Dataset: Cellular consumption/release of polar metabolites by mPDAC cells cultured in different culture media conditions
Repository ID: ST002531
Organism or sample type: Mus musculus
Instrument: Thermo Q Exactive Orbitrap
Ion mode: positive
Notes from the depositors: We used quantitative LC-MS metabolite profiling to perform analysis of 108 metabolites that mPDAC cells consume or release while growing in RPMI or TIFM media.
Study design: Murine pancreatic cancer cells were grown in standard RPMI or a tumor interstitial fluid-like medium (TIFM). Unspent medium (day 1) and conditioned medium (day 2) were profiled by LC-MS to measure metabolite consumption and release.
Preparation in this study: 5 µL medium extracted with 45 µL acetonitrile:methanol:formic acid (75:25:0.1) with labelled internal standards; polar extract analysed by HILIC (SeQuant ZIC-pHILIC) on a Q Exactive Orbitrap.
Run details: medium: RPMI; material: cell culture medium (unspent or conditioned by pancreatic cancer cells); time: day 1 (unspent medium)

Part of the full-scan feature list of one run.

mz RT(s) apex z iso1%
98.807 625 1.2e5 - -
138.016 625 1.1e5 - -
211.764 625 1.0e5 - -
81.562 625 9.8e4 - -
104.426 625 9.6e4 - -
102.055 626 4.3e5 - -
151.071 626 3.1e5 - -
136.051 626 2.3e5 - -
359.149 626 1.9e5 - -
192.025 626 1.8e5 - -
184.074 626 1.8e5 - -
203.103 626 1.8e5 - -
159.625 626 1.5e5 - -
184.730 626 1.4e5 - -
393.075 626 1.3e5 - -
86.420 626 1.2e5 - -
108.151 626 1.2e5 - -
384.586 626 1.1e5 - -
97.533 626 1.1e5 - -
115.966 626 9.3e4 - -
106.000 626 9.2e4 - -
74.540 626 9.2e4 - -
80.151 626 8.5e4 - -
85.192 626 8.4e4 - -
88.810 626 8.3e4 - -
78.100 626 7.2e4 - -
85.189 626 7.0e4 - -
194.104 627 4.6e5 - -
638.271 627 3.2e5 - -
315.159 627 2.0e5 - -
121.088 627 2.0e5 - -
865.329 627 1.9e5 - -
74.079 627 1.9e5 - -
424.001 627 1.7e5 - -
344.095 627 1.7e5 - -
668.060 627 1.6e5 - -
260.075 627 1.6e5 - -
185.129 627 1.6e5 - -
350.416 627 1.6e5 - -
145.098 627 1.5e5 - -
160.097 627 1.5e5 - -
586.856 627 1.4e5 - -
188.445 627 1.3e5 - -
149.058 627 1.3e5 - -
366.077 627 1.2e5 - -
250.891 627 1.1e5 - -
115.973 627 1.0e5 - -
271.362 627 1.0e5 - -
264.961 627 1.0e5 - -
85.195 627 9.6e4 - -
98.812 627 9.1e4 - -
227.563 627 9.1e4 - -
138.020 627 8.9e4 - -
72.399 627 8.8e4 - -
98.002 627 8.0e4 - -
98.801 627 7.6e4 - -
81.207 627 7.1e4 - -
183.120 628 6.2e5 - -
291.119 628 5.1e5 - -
270.139 628 4.1e5 - -
184.128 628 3.8e5 - -
371.094 628 3.1e5 - -
130.087 628 2.9e5 - -
865.314 628 2.2e5 - -
393.211 628 2.0e5 - -
138.114 628 1.8e5 - -
159.507 628 1.8e5 - -
177.078 628 1.7e5 - -
155.107 628 1.5e5 - -
149.337 628 1.4e5 - -
286.201 628 1.3e5 - -
138.026 628 1.3e5 - -
158.093 628 1.1e5 - -
150.225 628 1.1e5 - -
250.051 628 1.1e5 - -
239.096 628 1.1e5 - -
411.563 628 1.0e5 - -
146.713 628 9.7e4 - -
320.608 628 9.3e4 - -
541.364 628 8.5e4 - -
159.566 629 3.0e5 - -
153.056 629 2.7e5 - -
167.101 629 2.4e5 - -
74.060 629 2.3e5 - -
132.102 629 2.2e5 - -
257.081 629 2.2e5 - -
153.052 629 2.2e5 - -
391.285 629 2.0e5 - -
335.075 629 1.9e5 - -
293.124 629 1.9e5 - -
257.163 629 1.8e5 - -
363.239 629 1.7e5 - -
324.219 629 1.7e5 - -
166.094 629 1.6e5 - -
165.625 629 1.3e5 - -
151.097 629 1.3e5 - -
158.097 629 1.2e5 - -
753.793 629 1.0e5 - -
82.646 629 9.2e4 - -
77.038 629 8.1e4 - -
296.157 631 6.4e5 - -
424.079 631 2.4e5 - -
153.028 631 1.7e5 - -
103.087 631 1.2e5 - -
139.087 631 1.1e5 - -
188.479 631 1.0e5 - -
354.183 631 9.4e4 - -
128.710 631 9.0e4 - -
201.665 631 7.1e4 - -
162.613 632 4.1e5 - -
159.077 632 3.7e5 - -
130.056 632 2.5e5 - -
74.079 632 2.1e5 - -
231.055 632 1.9e5 - -
285.120 632 1.9e5 - -
335.157 632 1.4e5 - -
273.146 632 1.2e5 - -
350.412 632 1.1e5 - -
130.464 632 9.8e4 - -
319.162 633 4.4e5 - -
242.136 633 3.2e5 - -
90.092 633 3.0e5 - -
191.111 633 2.2e5 - -
356.075 633 1.4e5 - -
254.114 633 1.4e5 - -
98.072 633 1.3e5 - -
334.093 633 1.2e5 - -
174.088 633 1.1e5 - -
161.111 633 9.2e4 - -
136.105 633 7.7e4 - -
167.093 634 2.2e5 - -
130.064 634 6.8e4 - -
200.129 634 6.6e4 - -
259.141 635 1.4e5 - -
346.101 635 1.3e5 - -
157.074 635 1.3e5 - -
158.101 635 1.0e5 - -
147.060 635 9.9e4 - -
199.145 635 9.3e4 - -
244.119 635 8.8e4 - -
130.061 635 7.2e4 - -
120.048 636 4.4e5 - -
296.213 636 4.1e5 - -
438.071 636 3.2e5 - -
147.093 636 1.2e5 - -
332.186 636 9.8e4 - -
170.129 636 9.3e4 - -
177.070 636 7.1e4 - -
91.050 638 6.1e5 - -
161.075 638 2.3e5 - -
337.042 638 1.9e5 - -
202.071 638 1.6e5 - -
139.056 638 1.6e5 - -
319.074 638 1.4e5 - -
175.072 638 1.3e5 - -
280.134 638 1.2e5 - -
152.102 638 1.2e5 - -
306.132 638 9.9e4 - -
360.002 638 9.6e4 - -
89.079 638 8.9e4 - -
167.082 638 8.5e4 - -
211.108 638 8.0e4 - -
350.419 638 7.3e4 - -
250.093 638 7.2e4 - -
273.109 638 7.0e4 - -
237.124 638 6.4e4 - -
359.024 638 5.2e4 - -
179.085 639 5.0e5 - -
178.009 639 3.5e5 - -
290.137 639 3.0e5 - -
76.031 639 2.7e5 - -
160.041 639 1.8e5 - -
116.035 639 1.6e5 - -
216.036 639 1.3e5 - -
157.061 639 9.5e4 - -
523.459 639 9.4e4 - -
89.071 639 8.9e4 - -
131.163 639 7.9e4 - -
186.077 639 6.7e4 - -
138.066 640 2.3e5 - -
88.039 640 2.1e5 - -
213.124 640 1.0e5 - -
152.035 640 8.1e4 - -
335.105 640 7.6e4 - -
141.079 640 7.5e4 - -
136.097 640 5.8e4 - -
360.172 640 4.4e4 - -
201.087 641 1.0e5 - -
459.962 641 7.6e4 - -
313.057 641 7.3e4 - -
170.118 641 7.2e4 - -
122.081 641 6.6e4 - -
180.102 641 6.2e4 - -
300.202 641 5.6e4 - -
215.095 641 5.3e4 - -
341.055 642 3.1e5 - -
204.004 642 1.3e5 - -
223.049 642 1.1e5 - -
363.038 642 7.6e4 - -
273.120 642 6.9e4 - -
228.124 642 6.5e4 - -
326.197 642 5.8e4 - -
325.171 644 2.3e5 - -
230.140 644 1.2e5 - -
217.119 644 1.1e5 - -
503.163 644 9.8e4 - -
168.123 644 7.6e4 - -
183.113 644 7.3e4 - -
151.063 644 7.0e4 - -
189.124 644 6.2e4 - -
234.186 644 5.6e4 - -
213.090 645 2.5e5 - -
258.139 645 9.9e4 - -
103.062 645 8.5e4 - -
188.129 645 7.9e4 - -
157.170 645 7.3e4 - -
100.087 645 6.9e4 - -
198.053 645 6.6e4 - -
238.119 645 5.6e4 - -
142.098 645 5.2e4 - -
155.118 645 4.1e4 - -
283.154 646 3.7e5 - -
332.096 646 2.0e5 - -
104.116 646 1.5e5 - -
113.169 646 1.1e5 - -
274.093 646 9.9e4 - -
242.158 646 8.4e4 - -
260.161 646 7.2e4 - -
159.626 646 6.9e4 - -
104.120 646 6.4e4 - -
113.147 646 4.8e4 - -
285.169 647 5.1e5 - -
321.151 647 4.2e5 - -
276.120 647 3.0e5 - -
178.092 647 2.9e5 - -
122.071 647 2.5e5 - -
237.137 647 1.2e5 - -
638.289 647 1.0e5 - -
235.072 647 9.7e4 - -
113.174 647 7.9e4 - -
115.088 647 7.8e4 - -
662.508 647 7.8e4 - -
424.002 647 7.6e4 - -
86.097 647 7.5e4 - -
250.988 647 7.4e4 - -
96.096 647 7.2e4 - -
100.076 647 5.1e4 - -
173.129 647 5.0e4 - -
136.105 647 4.5e4 - -
179.950 647 4.4e4 - -
159.569 648 1.4e5 - -
305.146 648 8.1e4 - -
317.167 648 7.9e4 - -
254.144 648 6.5e4 - -
283.166 648 6.1e4 - -
137.984 648 5.5e4 - -
104.427 648 4.2e4 - -
297.218 648 4.0e4 - -
112.157 650 3.3e5 - -
642.173 650 1.7e5 - -
424.080 650 1.1e5 - -
669.110 650 7.2e4 - -
662.498 650 6.5e4 - -
147.114 650 5.4e4 - -
419.316 650 5.0e4 - -
216.328 650 5.0e4 - -
384.581 650 4.8e4 - -
647.128 651 1.3e5 - -
123.041 651 1.0e5 - -
336.327 651 1.0e5 - -
360.150 651 9.9e4 - -
335.075 651 8.0e4 - -
92.071 651 6.7e4 - -
244.080 651 6.2e4 - -
440.385 651 6.2e4 - -
210.087 651 4.5e4 - -
437.019 651 4.3e4 - -
104.104 652 4.1e5 - -
113.168 652 2.7e5 - -
182.085 652 2.2e5 - -
400.888 652 1.4e5 - -
180.045 652 1.0e5 - -
104.094 652 9.0e4 - -
203.053 652 8.5e4 - -
113.151 652 7.8e4 - -
191.141 652 7.4e4 - -
84.064 652 7.1e4 - -
212.113 652 5.6e4 - -
154.087 652 5.3e4 - -
208.128 652 5.1e4 - -
211.108 652 4.8e4 - -
146.713 652 4.4e4 - -
180.075 652 4.3e4 - -
190.050 652 4.2e4 - -
104.104 653 6.4e5 - -
109.124 653 5.9e5 - -
104.111 653 5.4e5 - -
261.122 653 4.4e5 - -
128.954 653 4.1e5 - -
113.161 653 3.5e5 - -
86.060 653 3.3e5 - -
365.106 653 2.5e5 - -
104.102 653 2.1e5 - -
351.152 653 1.9e5 - -
104.098 653 1.7e5 - -
114.161 653 1.4e5 - -
638.278 653 9.7e4 - -
113.153 653 9.1e4 - -
275.174 653 8.3e4 - -
318.130 653 7.7e4 - -
209.178 653 7.2e4 - -
161.097 653 6.9e4 - -
424.008 653 6.1e4 - -
753.779 653 5.6e4 - -
186.107 653 5.3e4 - -
216.124 653 5.0e4 - -
286.153 654 3.2e5 - -
104.117 654 1.7e5 - -
625.146 654 1.3e5 - -
104.113 654 9.5e4 - -
113.174 654 8.0e4 - -
106.114 654 7.6e4 - -
213.094 654 5.5e4 - -
166.087 654 5.3e4 - -
271.362 654 4.2e4 - -
104.118 656 1.7e5 - -
104.097 656 1.6e5 - -
283.123 656 1.2e5 - -
322.911 656 9.6e4 - -
104.116 656 9.2e4 - -
113.176 656 8.0e4 - -
177.070 656 7.4e4 - -
553.905 656 6.9e4 - -
342.203 656 6.2e4 - -
396.917 656 5.5e4 - -
245.196 656 4.3e4 - -
263.135 657 2.5e5 - -
282.170 657 6.8e4 - -
168.946 657 5.5e4 - -
372.191 658 1.2e5 - -
104.067 658 6.8e4 - -
113.169 658 6.2e4 - -
262.125 658 5.8e4 - -
226.108 658 5.1e4 - -
310.152 659 4.4e5 - -
377.146 659 2.3e5 - -
300.108 659 1.3e5 - -
234.186 659 6.2e4 - -
235.081 659 5.6e4 - -
111.056 659 5.3e4 - -
335.100 659 5.2e4 - -
307.162 659 4.8e4 - -
256.176 659 4.3e4 - -
332.134 660 1.2e5 - -
360.324 660 5.7e4 - -
416.215 660 5.6e4 - -
138.055 660 5.6e4 - -
865.324 660 5.3e4 - -
482.406 660 4.9e4 - -
358.224 660 4.7e4 - -
240.128 662 2.3e5 - -
306.978 662 2.1e5 - -
212.085 662 7.9e4 - -
424.114 662 6.8e4 - -
195.155 662 6.8e4 - -
286.991 662 6.2e4 - -
212.161 662 6.0e4 - -
277.096 662 5.9e4 - -
131.082 662 5.6e4 - -
250.052 662 5.5e4 - -
284.996 663 4.4e5 - -
189.135 663 2.0e5 - -
271.028 663 1.8e5 - -
318.199 663 1.6e5 - -
324.219 663 1.4e5 - -
266.110 663 1.1e5 - -
140.082 663 7.3e4 - -
79.990 663 7.2e4 - -
299.115 663 6.6e4 - -
156.070 663 6.1e4 - -
287.174 663 5.6e4 - -
194.129 663 5.1e4 - -
471.219 663 4.7e4 - -
159.625 663 4.6e4 - -
168.077 663 4.5e4 - -
344.245 663 4.2e4 - -
172.080 663 4.2e4 - -
74.097 664 5.3e5 - -
139.098 664 2.1e5 - -
271.182 664 1.8e5 - -
314.215 664 1.5e5 - -
278.988 664 1.4e5 - -
160.181 664 6.9e4 - -
156.084 664 5.9e4 - -
244.130 664 5.0e4 - -
130.061 664 5.0e4 - -
375.123 664 4.6e4 - -
120.012 664 4.5e4 - -
198.124 664 4.3e4 - -
94.053 664 4.0e4 - -
